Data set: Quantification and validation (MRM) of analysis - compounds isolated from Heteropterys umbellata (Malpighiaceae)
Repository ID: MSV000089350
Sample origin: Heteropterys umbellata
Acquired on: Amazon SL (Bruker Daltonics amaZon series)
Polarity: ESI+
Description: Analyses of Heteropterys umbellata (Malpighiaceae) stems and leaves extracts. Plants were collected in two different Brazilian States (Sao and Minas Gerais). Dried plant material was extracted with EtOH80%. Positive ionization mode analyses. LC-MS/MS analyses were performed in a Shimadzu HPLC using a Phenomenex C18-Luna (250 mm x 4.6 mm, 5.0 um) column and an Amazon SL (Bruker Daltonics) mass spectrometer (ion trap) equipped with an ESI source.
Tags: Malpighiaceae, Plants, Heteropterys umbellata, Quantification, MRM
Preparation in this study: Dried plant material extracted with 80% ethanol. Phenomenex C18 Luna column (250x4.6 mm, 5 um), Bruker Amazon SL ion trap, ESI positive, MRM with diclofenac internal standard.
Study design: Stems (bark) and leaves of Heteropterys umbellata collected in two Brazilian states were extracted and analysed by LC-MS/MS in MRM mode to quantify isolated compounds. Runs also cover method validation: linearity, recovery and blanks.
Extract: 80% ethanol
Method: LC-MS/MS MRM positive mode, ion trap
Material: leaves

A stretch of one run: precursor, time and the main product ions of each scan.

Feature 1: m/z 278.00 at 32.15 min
276.05 4
278.10 100
278.39 10

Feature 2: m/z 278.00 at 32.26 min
276.13 56
278.17 100
278.35 21

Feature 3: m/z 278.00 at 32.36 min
276.14 57
278.16 100

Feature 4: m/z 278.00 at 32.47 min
276.17 13
278.16 100

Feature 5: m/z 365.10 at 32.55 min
363.21 31
365.14 100
365.36 5

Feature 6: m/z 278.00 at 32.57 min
276.12 44
278.15 100

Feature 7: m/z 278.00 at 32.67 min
276.11 25
278.10 100

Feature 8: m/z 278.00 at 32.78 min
276.15 32
278.06 100
278.22 8

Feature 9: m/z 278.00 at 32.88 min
276.14 69
278.00 100
278.19 83

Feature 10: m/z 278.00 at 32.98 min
276.07 8
276.30 2
278.15 100

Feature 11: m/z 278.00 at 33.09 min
276.20 13
278.14 100

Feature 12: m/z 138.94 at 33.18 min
79.95 1
96.61 2
97.56 6
97.96 1
111.52 3
112.31 2
121.44 7
122.14 1
139.18 100

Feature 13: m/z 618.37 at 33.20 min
209.04 67
276.07 50
283.12 73
307.09 77
309.17 58
313.15 69
323.13 80
345.08 66
357.21 88
367.32 49
403.10 59
429.40 54
443.11 49
487.25 48
543.36 100
549.20 59
583.39 72
600.46 65

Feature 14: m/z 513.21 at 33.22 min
169.11 32
209.11 47
215.00 25
265.07 33
267.03 42
271.08 34
338.12 32
339.13 32
353.13 42
383.19 49
415.24 44
425.18 63
439.18 45
443.27 33
453.14 35
461.28 28
477.39 29
495.24 100

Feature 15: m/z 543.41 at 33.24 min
307.07 73
307.49 7
318.95 32
354.20 43
369.20 46
369.59 4
427.09 100
427.50 10

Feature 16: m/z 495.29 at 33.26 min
207.07 37
237.07 64
254.20 100
254.63 9
317.45 14
335.33 50
381.45 52
388.07 36
407.22 31
413.95 57
431.07 55
441.32 8
451.32 59
452.42 36
459.20 39
476.98 63
477.42 73
477.83 8

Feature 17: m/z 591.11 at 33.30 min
188.91 39
255.06 76
283.13 56
286.20 39
311.18 46
313.08 83
325.19 50
327.11 62
329.15 100
330.09 56
354.20 59
461.12 93
517.37 47
531.20 58
537.09 48
555.53 56
572.19 43
573.53 45

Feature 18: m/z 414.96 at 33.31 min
193.18 16
209.03 100
222.98 33
253.06 16
255.08 93
267.11 50
273.07 15
283.13 27
285.13 21
311.06 27
327.07 18
341.11 33
361.12 25
378.19 23
379.16 32
383.09 26
396.21 50
397.26 34

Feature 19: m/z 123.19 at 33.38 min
94.95 1
123.28 100

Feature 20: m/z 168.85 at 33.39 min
81.69 3
107.44 3
109.40 100
109.80 14
110.34 4
111.26 4
123.26 27
123.62 8
141.14 12
149.27 6
150.49 5
151.17 14
151.62 4
152.00 3
167.16 37

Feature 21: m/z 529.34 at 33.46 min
153.11 33
181.07 41
209.08 49
211.09 39
237.09 33
251.04 34
263.15 33
267.07 100
283.19 94
309.09 34
381.20 42
396.26 40
441.25 38
455.20 62
471.32 32
495.17 46
510.29 73
511.37 85

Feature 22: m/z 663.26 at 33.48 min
210.09 50
251.36 50
253.09 49
267.17 92
287.20 50
325.06 48
329.07 100
357.25 58
369.23 52
383.19 69
401.06 95
413.13 61
419.35 53
459.15 49
474.32 49
501.20 55
551.35 59
607.24 55

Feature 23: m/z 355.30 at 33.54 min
115.37 22
143.20 27
151.07 30
179.07 18
209.07 28
213.19 21
253.20 20
257.07 19
269.07 16
270.19 18
275.19 17
313.22 82
313.57 17
331.27 100
332.35 90
332.88 78
336.10 24
337.29 68
